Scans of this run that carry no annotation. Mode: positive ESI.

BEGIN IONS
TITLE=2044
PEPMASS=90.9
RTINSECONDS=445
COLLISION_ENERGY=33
60.8 2
61.9 3
71.9 1
73.0 13
90.8 100
END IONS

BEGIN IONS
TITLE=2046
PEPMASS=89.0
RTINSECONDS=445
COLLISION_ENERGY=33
60.9 18
88.8 100
END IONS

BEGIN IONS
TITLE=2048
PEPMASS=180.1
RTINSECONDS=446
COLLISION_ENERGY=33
123.1 3
132.0 11
133.1 86
134.0 96
135.1 26
151.0 5
160.9 12
162.0 19
163.0 100
180.1 3
END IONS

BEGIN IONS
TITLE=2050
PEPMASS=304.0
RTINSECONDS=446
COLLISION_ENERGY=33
110.9 3
199.1 21
285.4 3
286.2 7
286.9 100
END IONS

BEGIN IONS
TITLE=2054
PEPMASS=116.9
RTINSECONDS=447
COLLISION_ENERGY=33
60.9 17
73.9 6
83.9 100
85.0 11
87.9 6
89.0 5
97.8 8
98.9 26
99.9 8
116.9 44
END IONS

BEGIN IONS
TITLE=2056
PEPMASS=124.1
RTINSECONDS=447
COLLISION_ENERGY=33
56.9 2
67.8 6
79.0 2
81.0 1
94.9 3
106.2 5
106.9 100
123.8 42
END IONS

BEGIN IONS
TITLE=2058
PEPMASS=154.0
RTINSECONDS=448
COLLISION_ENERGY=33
95.0 3
107.0 7
108.9 5
120.9 2
125.1 5
125.9 4
135.2 40
135.9 100
136.9 4
154.1 5
END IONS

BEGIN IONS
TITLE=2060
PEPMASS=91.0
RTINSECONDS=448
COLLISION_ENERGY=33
61.0 1
72.8 19
90.9 100
END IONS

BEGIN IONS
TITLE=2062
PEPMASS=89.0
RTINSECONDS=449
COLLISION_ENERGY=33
60.9 22
71.0 1
88.8 100
END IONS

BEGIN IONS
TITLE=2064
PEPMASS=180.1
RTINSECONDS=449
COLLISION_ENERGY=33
123.0 3
132.1 13
133.0 70
134.1 97
135.0 23
150.9 3
151.9 2
160.9 9
162.0 15
163.0 100
END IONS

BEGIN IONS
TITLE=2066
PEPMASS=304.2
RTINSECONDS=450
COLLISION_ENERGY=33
111.1 2
199.1 16
285.1 2
286.9 100
END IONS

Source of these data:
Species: Nicotiana tabacum
Strain: White Burley
Material: leaf
Method: LC-MS positive ion mode, Thermo LTQ
Dataset: M-CMV infected Nicotiana tabacum
